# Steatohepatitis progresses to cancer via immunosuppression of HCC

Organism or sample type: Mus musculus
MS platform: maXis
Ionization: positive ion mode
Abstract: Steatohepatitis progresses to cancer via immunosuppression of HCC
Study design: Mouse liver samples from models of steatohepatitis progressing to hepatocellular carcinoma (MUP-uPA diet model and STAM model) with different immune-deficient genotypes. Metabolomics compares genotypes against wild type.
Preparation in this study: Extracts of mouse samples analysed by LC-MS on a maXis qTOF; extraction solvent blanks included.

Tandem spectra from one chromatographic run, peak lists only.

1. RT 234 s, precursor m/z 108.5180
87.5037(10)|96.0083(26)|97.5127(12)|98.5130(100)

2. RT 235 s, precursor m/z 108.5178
89.5053(12)|95.0109(13)|98.5127(100)

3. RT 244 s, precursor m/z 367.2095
116.0684(42)|120.0816(70)|140.0704(66)|160.0440(100)|173.0981(36)|215.1392(42)|253.1552(62)|285.1842(37)|331.1858(61)|365.1942(72)

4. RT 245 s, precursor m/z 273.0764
110.0740(2)|112.0734(2)|116.0717(3)|119.0512(4)|120.0813(3)|147.0439(19)|153.0188(26)|154.0219(2)|160.1323(5)|273.0758(100)

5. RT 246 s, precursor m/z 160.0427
86.0946(6)|114.0362(51)|114.9731(5)|119.9556(5)|128.9511(13)|135.9454(10)|142.9698(6)|144.9152(3)|147.9654(5)|160.0448(100)

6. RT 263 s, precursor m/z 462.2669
86.0950(43)|126.0211(41)|159.1180(30)|199.1814(33)|303.2317(29)|337.2504(38)|442.2232(29)|444.2392(38)|460.2558(44)|462.2711(100)

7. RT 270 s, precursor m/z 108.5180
81.5292(21)|87.0055(35)|96.0097(9)|96.2067(5)|97.5028(14)|98.5128(100)|99.7272(5)

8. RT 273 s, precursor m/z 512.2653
126.0221(38)|159.1180(12)|199.1483(10)|209.1317(11)|213.1233(12)|337.2540(50)|462.2679(100)|476.2515(9)|480.2758(67)|498.2877(22)

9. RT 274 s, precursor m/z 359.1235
86.0956(8)|106.0655(24)|114.0356(10)|120.0798(7)|160.0427(100)|174.0573(17)|191.0859(10)|324.1372(24)|333.0903(21)|337.1300(11)

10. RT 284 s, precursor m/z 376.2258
86.0955(32)|93.0688(32)|130.0503(41)|153.0910(40)|189.1103(32)|211.1312(35)|245.1897(35)|277.2159(54)|360.1707(35)|376.2230(100)

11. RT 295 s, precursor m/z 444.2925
110.0721(17)|116.0734(18)|124.1085(14)|125.0940(14)|160.0430(30)|171.1180(15)|253.1472(14)|267.1548(20)|442.2667(26)|444.2971(100)

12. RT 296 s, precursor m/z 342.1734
117.0383(26)|120.0824(25)|130.0495(33)|137.0062(29)|202.1230(25)|221.1541(36)|253.1231(39)|305.1757(28)|325.2018(47)|342.1731(100)

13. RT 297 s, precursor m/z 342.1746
160.0414(20)|177.1300(28)|221.1509(25)|230.1190(21)|237.1320(53)|287.1657(22)|300.2046(22)|324.1609(24)|325.1959(21)|342.1722(100)

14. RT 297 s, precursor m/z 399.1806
86.0958(65)|115.0554(50)|130.0489(57)|162.0216(69)|221.1507(49)|227.1072(91)|283.1041(69)|380.2128(47)|381.3101(65)|399.1817(100)

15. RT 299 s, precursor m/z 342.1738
86.0982(55)|122.0273(34)|160.0432(59)|221.1529(47)|230.1196(33)|235.1161(32)|237.1318(45)|254.1295(28)|323.1859(43)|342.1726(100)

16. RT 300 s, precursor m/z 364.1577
130.0488(45)|160.0455(27)|162.0219(79)|175.0567(31)|177.0381(36)|201.1287(26)|203.0523(35)|218.0787(26)|233.1016(100)|345.1692(26)

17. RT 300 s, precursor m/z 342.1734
116.0694(39)|135.1164(33)|223.1642(33)|230.1165(100)|253.1264(45)|277.2178(36)|281.2224(37)|305.1749(37)|325.2052(60)|342.1750(70)

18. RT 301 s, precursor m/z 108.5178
85.0060(35)|85.9977(35)|87.0024(100)|95.0156(35)|96.0101(50)

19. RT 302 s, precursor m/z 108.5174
80.0574(16)|86.0071(22)|87.0041(100)|87.0256(25)|96.0101(39)|105.0141(23)

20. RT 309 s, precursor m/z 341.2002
163.1474(100)|188.1186(81)|205.1216(93)|223.1709(80)|255.1405(84)|269.1877(77)|300.1989(72)|319.1620(85)|326.1661(72)|327.1627(77)

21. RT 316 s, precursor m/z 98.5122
87.0048(24)|87.9995(28)|96.0077(100)|97.0105(44)

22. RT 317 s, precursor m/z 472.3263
149.0961(35)|201.1253(35)|291.1926(38)|299.2094(34)|371.2159(36)|435.2541(38)|449.1334(50)|456.2339(40)|470.2158(34)|472.3232(100)

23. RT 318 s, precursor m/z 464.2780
81.0709(43)|120.0791(41)|123.0795(38)|131.0857(35)|157.1021(52)|444.2748(81)|447.3174(38)|461.2844(35)|462.2753(55)|464.2804(100)

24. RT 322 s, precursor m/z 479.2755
120.0817(26)|208.0661(28)|213.1634(23)|301.2164(23)|347.2318(35)|462.2626(34)|464.2827(100)|477.2521(22)|477.3143(28)|479.2697(79)

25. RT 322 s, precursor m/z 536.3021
120.0825(46)|160.0435(100)|324.1411(58)|516.2621(48)|518.3030(89)|520.3068(94)|533.2592(54)|533.2956(76)|533.3358(76)|534.3124(95)

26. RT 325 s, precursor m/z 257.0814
86.0974(4)|123.0472(3)|131.0492(9)|137.0591(4)|142.0469(3)|153.0181(33)|154.0205(7)|188.0584(3)|255.0594(4)|257.0798(100)

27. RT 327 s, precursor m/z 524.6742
106.0661(7)|114.0375(9)|160.0433(100)|201.0695(10)|259.0696(9)|333.0892(15)|411.2880(10)|506.3320(7)|522.3215(6)|524.6692(31)

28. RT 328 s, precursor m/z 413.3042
85.0289(14)|121.0993(9)|159.1162(12)|171.1158(9)|237.1667(8)|359.2205(9)|395.2974(13)|411.1981(9)|411.2949(16)|413.3061(100)

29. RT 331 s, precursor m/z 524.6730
106.0659(14)|114.0376(6)|160.0434(100)|201.0688(5)|259.0722(7)|333.0894(17)|395.2969(11)|411.2901(7)|413.3032(20)|524.6662(22)

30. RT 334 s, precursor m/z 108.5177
77.9979(32)|82.9975(14)|86.0054(13)|87.0045(100)|88.0038(13)|96.0107(46)|97.1189(19)|99.0140(13)|105.0118(24)

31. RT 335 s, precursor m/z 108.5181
77.9981(48)|86.1131(38)|87.0053(100)|96.0107(83)

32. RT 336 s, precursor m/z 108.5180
87.0041(100)|90.9458(11)|95.9799(10)|96.0091(34)|104.0176(16)

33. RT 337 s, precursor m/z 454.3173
85.0272(12)|145.1010(6)|160.0435(6)|173.1303(7)|174.0594(5)|251.1625(6)|275.2015(8)|438.2286(6)|451.2706(6)|454.3168(100)

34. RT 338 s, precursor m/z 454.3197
84.0416(6)|95.0887(5)|105.0693(5)|122.0237(5)|159.1194(7)|173.1344(5)|177.1301(5)|197.1287(5)|203.1942(5)|454.3168(100)

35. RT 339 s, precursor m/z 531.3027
395.2979(22)|397.3117(76)|398.3108(45)|413.3061(89)|414.3108(54)|415.3214(100)|528.3680(29)|529.2938(34)|529.3469(23)|531.3056(91)

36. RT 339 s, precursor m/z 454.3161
85.0291(8)|147.1199(11)|227.1180(8)|228.0715(8)|275.1993(9)|333.1663(10)|375.2195(8)|452.2355(10)|452.2916(16)|454.3126(100)

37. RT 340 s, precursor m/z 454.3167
85.0294(8)|86.0967(14)|145.0976(7)|160.0439(9)|175.1201(8)|275.1826(9)|389.2119(9)|389.2420(8)|451.2625(10)|454.3167(100)

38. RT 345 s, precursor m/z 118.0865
94.9439(28)|118.0861(100)

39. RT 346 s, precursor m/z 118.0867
104.9380(5)|118.0861(100)

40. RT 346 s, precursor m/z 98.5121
78.9990(14)|80.9441(10)|87.0039(100)|88.0038(10)|95.0127(11)|96.0112(18)|96.1079(5)

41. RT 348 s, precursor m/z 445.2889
85.0287(20)|95.0858(24)|145.1037(14)|147.1185(21)|213.1229(18)|241.1556(21)|253.1635(15)|427.2793(31)|428.2827(23)|445.2942(100)

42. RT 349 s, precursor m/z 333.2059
143.0809(24)|159.1198(39)|160.0420(27)|270.1456(26)|290.2178(23)|313.1752(33)|315.1660(20)|317.2146(29)|331.2239(30)|333.2084(100)

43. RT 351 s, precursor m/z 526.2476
126.0219(10)|160.0434(14)|197.0812(100)|198.0863(7)|231.0997(6)|237.1124(7)|263.1279(15)|401.2290(8)|413.3096(9)|526.2485(16)

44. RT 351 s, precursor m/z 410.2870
95.0856(5)|107.0827(5)|110.1033(5)|133.1007(5)|147.1187(5)|189.1603(8)|191.1085(6)|395.3023(7)|408.1789(6)|410.2887(100)

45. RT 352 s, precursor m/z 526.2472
160.0439(6)|197.0808(100)|198.0883(6)|237.1138(6)|263.1263(7)|276.1280(11)|401.2379(6)|413.3056(5)|506.3341(6)|526.2443(26)

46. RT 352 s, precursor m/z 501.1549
107.0489(31)|195.0271(28)|209.1328(28)|313.0714(35)|395.1122(54)|407.1136(100)|408.1135(31)|439.3215(40)|462.2755(42)|501.1536(84)

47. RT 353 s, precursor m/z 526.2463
126.0216(8)|160.0422(9)|197.0802(100)|198.0854(10)|231.1016(8)|263.1241(8)|276.1244(8)|330.1759(7)|413.3025(9)|526.2497(22)

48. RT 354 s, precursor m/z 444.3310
85.0269(7)|123.1164(7)|159.1187(7)|237.2237(5)|238.2233(5)|301.2322(11)|303.2327(7)|389.2664(6)|442.3173(7)|444.3312(100)

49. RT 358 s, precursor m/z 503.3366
86.0951(37)|271.0587(53)|407.1081(100)|439.3199(45)|457.3279(48)|485.3240(44)|500.3573(50)|501.1498(42)|501.3120(47)|501.3630(92)

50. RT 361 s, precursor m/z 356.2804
85.0283(31)|149.0893(5)|200.1632(6)|213.1406(5)|265.2581(6)|269.0503(5)|297.2054(17)|336.1684(5)|354.2601(14)|356.2821(100)

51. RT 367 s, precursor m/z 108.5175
81.9891(15)|87.0048(100)|96.0092(30)|97.0076(33)

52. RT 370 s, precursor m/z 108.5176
87.0045(24)|89.5026(7)|96.0093(32)|97.5141(6)|98.4840(4)|98.5128(100)|98.6368(5)|98.7557(6)|105.0160(7)|106.5199(6)

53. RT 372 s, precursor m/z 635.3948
163.1500(12)|330.1755(17)|502.2957(17)|536.2379(13)|539.3199(12)|563.3755(53)|615.3864(11)|633.3237(23)|633.3723(17)|635.3923(100)

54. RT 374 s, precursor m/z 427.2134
107.0850(28)|121.1005(29)|126.0197(33)|279.2356(56)|329.2463(59)|345.2362(55)|347.2531(52)|348.2589(47)|407.2935(38)|427.2155(100)

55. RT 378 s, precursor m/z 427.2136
85.0300(28)|187.1475(28)|279.2327(86)|285.2435(45)|345.2383(39)|347.2532(64)|389.2339(28)|407.2772(29)|425.3081(32)|427.2184(100)

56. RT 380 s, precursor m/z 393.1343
85.0287(12)|107.0487(11)|167.0329(15)|179.0351(88)|197.0451(10)|287.0921(52)|288.0923(12)|299.0932(100)|300.0922(11)|393.1361(66)

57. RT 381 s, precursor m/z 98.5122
77.9981(59)|86.0006(64)|87.0044(100)|88.0009(36)|96.0082(93)|97.0109(96)

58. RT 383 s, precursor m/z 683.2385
283.1089(6)|287.1395(7)|299.1384(100)|300.1414(22)|397.1078(29)|583.2541(7)|585.2696(19)|586.2758(7)|681.3677(6)|683.2430(6)

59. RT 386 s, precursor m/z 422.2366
109.0975(17)|121.1016(25)|142.0804(15)|148.0084(15)|159.1182(15)|179.0537(19)|191.1806(18)|300.2310(24)|420.2778(28)|422.2355(100)

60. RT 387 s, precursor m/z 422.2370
159.0957(19)|160.0426(17)|165.0988(23)|171.1174(17)|231.1799(14)|279.2317(15)|300.2334(13)|387.2652(16)|420.2466(18)|422.2336(100)

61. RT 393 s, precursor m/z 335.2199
117.0768(12)|119.0651(9)|135.1214(10)|187.1051(11)|229.1518(10)|287.1399(10)|297.1683(12)|304.6724(11)|333.2104(17)|335.2206(100)

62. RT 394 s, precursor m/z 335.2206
84.0860(10)|113.0990(12)|149.1395(10)|296.1214(10)|302.1473(13)|307.1685(14)|315.1933(15)|319.1808(12)|333.1486(13)|335.2165(100)

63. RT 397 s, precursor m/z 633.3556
120.0809(2)|130.0789(3)|144.1036(4)|274.1140(5)|318.2958(3)|330.1763(5)|472.3361(2)|631.3043(3)|631.3651(3)|633.3578(100)

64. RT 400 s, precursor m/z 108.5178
77.9971(28)|87.0053(100)|96.0084(74)|98.0124(15)

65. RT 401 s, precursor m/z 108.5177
79.0523(15)|86.0072(15)|87.0055(36)|92.9464(11)|95.0125(10)|96.0089(100)|96.0458(8)|99.1229(5)|105.0164(12)|106.0110(16)

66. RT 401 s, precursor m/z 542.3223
124.9998(6)|163.1479(4)|175.1451(4)|184.0732(100)|185.0788(8)|275.2034(5)|524.3057(8)|539.2749(4)|540.3058(9)|542.3212(53)

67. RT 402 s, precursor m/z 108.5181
84.0071(22)|87.0035(89)|92.9478(7)|96.0092(100)|99.0122(15)

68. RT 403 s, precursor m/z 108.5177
87.0039(100)|96.0047(53)|97.0101(15)|99.9463(9)|105.0158(37)

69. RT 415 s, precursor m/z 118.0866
103.9547(5)|118.0869(100)

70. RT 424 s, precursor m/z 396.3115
85.0276(25)|121.0994(4)|136.1211(5)|217.1953(12)|235.1616(6)|322.6869(4)|346.2059(6)|377.3169(6)|394.2888(16)|396.3084(100)

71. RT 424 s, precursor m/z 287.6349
81.0674(19)|125.0036(18)|171.0203(16)|184.0781(22)|200.0770(16)|227.1093(16)|238.2681(19)|240.0987(100)|256.0100(16)|267.1374(19)

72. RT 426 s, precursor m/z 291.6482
86.0909(40)|124.9995(100)|184.0711(63)|185.0778(40)|189.0167(40)|236.2197(48)|240.0983(43)|254.8054(44)|255.2043(55)|269.1546(53)

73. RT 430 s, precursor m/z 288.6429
86.0973(22)|104.1078(33)|155.0130(19)|181.0292(18)|184.0717(100)|240.0999(38)|241.1014(19)|256.0044(51)|256.0906(22)|274.0193(21)

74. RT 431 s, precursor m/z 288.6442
81.0676(31)|104.1070(20)|124.9982(22)|184.0725(100)|191.0370(21)|212.1078(18)|214.9412(29)|240.0986(55)|256.0046(46)|287.0576(21)

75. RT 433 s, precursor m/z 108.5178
87.0033(100)|96.0105(75)|97.0106(26)|105.0165(24)

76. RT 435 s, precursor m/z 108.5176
77.9991(15)|87.0031(62)|96.0104(100)|99.9453(12)

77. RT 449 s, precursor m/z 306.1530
91.0511(16)|119.0960(8)|149.0988(6)|158.0362(7)|184.0780(6)|188.0681(7)|212.2359(17)|258.0462(8)|286.1611(12)|304.3004(100)

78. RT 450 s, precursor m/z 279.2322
81.0737(18)|95.0838(22)|123.1149(16)|145.1064(12)|154.9418(14)|181.1242(15)|214.1518(10)|240.0975(16)|258.0444(12)|279.2337(100)

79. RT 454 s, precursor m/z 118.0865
98.9614(10)|118.0869(100)

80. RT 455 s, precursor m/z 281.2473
81.0686(45)|95.0855(49)|97.1024(53)|121.1024(94)|123.1164(54)|136.9351(49)|154.9423(66)|184.0704(61)|228.9770(52)|281.2494(100)

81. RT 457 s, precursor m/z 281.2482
83.0858(33)|86.0973(35)|136.9347(39)|154.9426(40)|184.0722(35)|190.9628(33)|228.9819(41)|245.2264(31)|263.2379(40)|281.2453(100)

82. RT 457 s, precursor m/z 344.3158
95.0908(13)|253.2721(14)|264.2697(13)|268.2323(12)|270.2775(20)|282.2749(29)|300.2932(61)|301.3003(12)|342.3727(15)|344.3138(100)

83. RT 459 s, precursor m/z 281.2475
97.1023(30)|123.1194(30)|154.9427(38)|172.9512(30)|184.0724(57)|210.9723(43)|228.9755(55)|245.2212(28)|263.2369(29)|281.2517(100)

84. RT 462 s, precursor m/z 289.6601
95.0831(22)|104.1098(30)|130.9980(15)|184.0742(53)|196.9279(17)|240.0976(100)|241.0974(24)|272.9738(17)|274.0179(17)|288.1394(30)

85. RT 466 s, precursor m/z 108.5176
77.9986(11)|87.0055(44)|96.0094(21)|96.4985(11)|98.5129(100)|98.5330(11)|106.5214(9)|108.5183(11)

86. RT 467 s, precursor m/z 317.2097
76.0446(7)|82.0648(7)|86.0950(7)|99.0810(7)|119.0874(7)|156.9472(9)|270.2969(8)|282.2855(8)|295.1427(7)|317.2089(100)

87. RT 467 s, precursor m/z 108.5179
86.0055(23)|87.0030(100)|88.0019(34)|105.0226(53)|105.0454(48)|106.0121(27)|107.0110(22)

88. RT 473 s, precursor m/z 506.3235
86.0962(12)|104.1072(31)|124.9979(10)|184.0728(100)|365.3054(59)|366.3089(18)|488.3142(12)|503.3176(9)|504.2995(10)|506.3277(89)

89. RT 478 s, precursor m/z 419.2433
85.0263(20)|197.0791(100)|198.0882(16)|223.1682(20)|231.1049(15)|263.1307(17)|399.3291(80)|400.3165(22)|401.2276(34)|419.2463(88)

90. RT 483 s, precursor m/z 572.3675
146.9804(10)|149.0954(13)|184.0750(82)|185.0814(23)|258.1129(11)|511.2783(16)|554.3469(12)|569.3449(19)|570.3507(31)|572.3652(100)

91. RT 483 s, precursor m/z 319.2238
94.0502(28)|133.0911(24)|211.0838(31)|221.0437(25)|272.9814(27)|278.1430(27)|282.2866(31)|300.2861(28)|317.2080(69)|319.2214(100)

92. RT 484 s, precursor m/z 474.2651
85.0300(8)|139.0255(26)|152.0311(53)|184.0020(15)|201.0074(31)|202.0146(9)|337.2789(9)|471.3872(10)|472.3978(10)|474.2623(100)

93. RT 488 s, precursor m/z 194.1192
125.9655(8)|127.9538(4)|133.0893(9)|135.0150(16)|135.0418(20)|135.1167(11)|136.0475(8)|152.0827(11)|194.1177(100)

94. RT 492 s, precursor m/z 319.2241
99.0798(13)|129.1007(15)|184.0654(12)|214.0006(18)|226.1254(14)|261.2163(11)|270.2764(12)|282.2763(19)|317.2115(28)|319.2252(100)

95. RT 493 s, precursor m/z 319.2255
109.1038(7)|116.0673(8)|157.1008(8)|197.1023(9)|227.0383(7)|254.1168(7)|285.2174(7)|294.6919(7)|317.1930(11)|319.2236(100)

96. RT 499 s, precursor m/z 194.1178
121.0849(9)|130.9992(8)|135.0467(43)|148.0845(8)|149.0133(7)|170.9862(9)|194.1203(100)

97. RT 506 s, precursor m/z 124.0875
113.9664(8)|115.9446(5)|116.9732(6)|124.0862(100)

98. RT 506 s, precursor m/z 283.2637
113.0019(86)|121.0923(100)|163.1550(95)|165.1722(73)|184.0734(81)|199.1958(73)|209.1857(95)|222.0982(95)|223.2433(95)|248.2396(78)

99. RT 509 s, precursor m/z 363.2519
85.0783(9)|85.0949(11)|131.0710(8)|133.1039(13)|232.1981(9)|271.2716(10)|317.1979(9)|341.6971(9)|361.2658(16)|363.2507(100)

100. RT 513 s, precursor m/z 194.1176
81.0681(10)|133.1015(9)|135.0410(11)|135.1185(7)|172.9780(14)|185.0292(4)|186.1297(12)|194.1150(100)

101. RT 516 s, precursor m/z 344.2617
143.0913(13)|147.0729(18)|184.0721(11)|193.0202(12)|240.2662(18)|282.2776(16)|288.2077(12)|300.2996(12)|342.3400(11)|344.2628(100)

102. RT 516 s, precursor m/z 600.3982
86.0937(7)|104.1095(14)|132.1009(6)|165.0903(10)|184.0737(45)|187.1398(6)|585.3868(8)|597.3942(6)|598.3936(9)|600.4023(100)

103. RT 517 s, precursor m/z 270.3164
85.0995(20)|122.0720(8)|134.0676(7)|135.0818(9)|154.9384(7)|203.0616(10)|207.2028(10)|270.3174(100)

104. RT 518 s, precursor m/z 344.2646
99.0777(10)|184.1806(10)|240.2278(10)|240.2723(19)|252.2551(9)|283.2651(14)|298.2547(24)|342.2686(13)|342.3380(9)|344.2648(100)

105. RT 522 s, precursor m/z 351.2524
85.1028(8)|97.0989(7)|123.0803(7)|160.0417(8)|166.0947(8)|231.1446(8)|309.2038(7)|328.7787(8)|349.2634(8)|351.2512(100)

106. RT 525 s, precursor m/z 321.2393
121.1021(37)|203.1494(38)|240.1070(36)|290.8863(43)|305.2450(29)|310.1546(44)|319.1711(35)|319.2206(100)|319.2855(32)|321.2427(73)

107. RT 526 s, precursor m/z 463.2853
183.0420(18)|201.0520(10)|292.2993(13)|294.3081(11)|313.2716(14)|314.2729(12)|337.2719(31)|338.2782(18)|461.2654(100)|461.3267(17)

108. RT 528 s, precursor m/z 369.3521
90.0074(20)|109.1001(25)|207.2110(25)|243.2124(29)|273.2449(21)|309.2836(26)|310.2846(23)|367.2847(31)|367.3210(21)|369.3489(100)

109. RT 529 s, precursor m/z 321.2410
151.1122(14)|201.1258(15)|275.0973(9)|305.2087(10)|306.2656(8)|306.2927(10)|308.6703(14)|319.2162(14)|319.2572(13)|321.2386(100)

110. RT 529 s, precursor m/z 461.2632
135.1149(10)|183.0268(7)|183.0460(16)|292.3035(18)|314.2805(12)|337.2740(26)|339.2890(9)|443.3097(10)|459.3076(19)|461.2660(100)

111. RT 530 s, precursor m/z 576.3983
104.1062(21)|165.1292(10)|184.0742(62)|407.3434(9)|558.3982(13)|573.3718(23)|573.4137(16)|574.3805(27)|574.4456(12)|576.4009(100)

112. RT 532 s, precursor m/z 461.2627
81.0683(7)|95.0837(9)|148.9965(10)|183.0420(18)|313.2757(16)|337.2719(28)|338.2723(10)|339.2874(23)|459.3202(18)|461.2640(100)

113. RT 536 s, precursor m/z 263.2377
81.0696(7)|83.0808(8)|95.0855(14)|111.0785(12)|123.0771(8)|123.1162(12)|152.1579(10)|164.8847(10)|246.2230(9)|263.2343(100)

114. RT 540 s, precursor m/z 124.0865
123.0747(8)|123.0983(10)|123.9624(14)|124.0126(12)|124.0381(44)|124.0657(17)|124.0873(100)|124.1145(18)

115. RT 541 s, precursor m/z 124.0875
78.0333(9)|124.0868(100)

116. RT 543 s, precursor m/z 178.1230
119.0471(7)|121.1048(10)|178.1248(100)

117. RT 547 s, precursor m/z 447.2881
98.9852(11)|139.1116(12)|145.0256(12)|155.0087(15)|177.0547(63)|183.0419(100)|325.2693(12)|404.1927(12)|445.3252(25)|447.2862(18)

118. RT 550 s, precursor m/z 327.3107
186.2207(100)|205.1658(26)|247.2543(24)|300.1692(27)|308.2918(24)|310.1626(28)|311.2632(30)|325.2679(27)|325.3972(26)|327.3069(77)
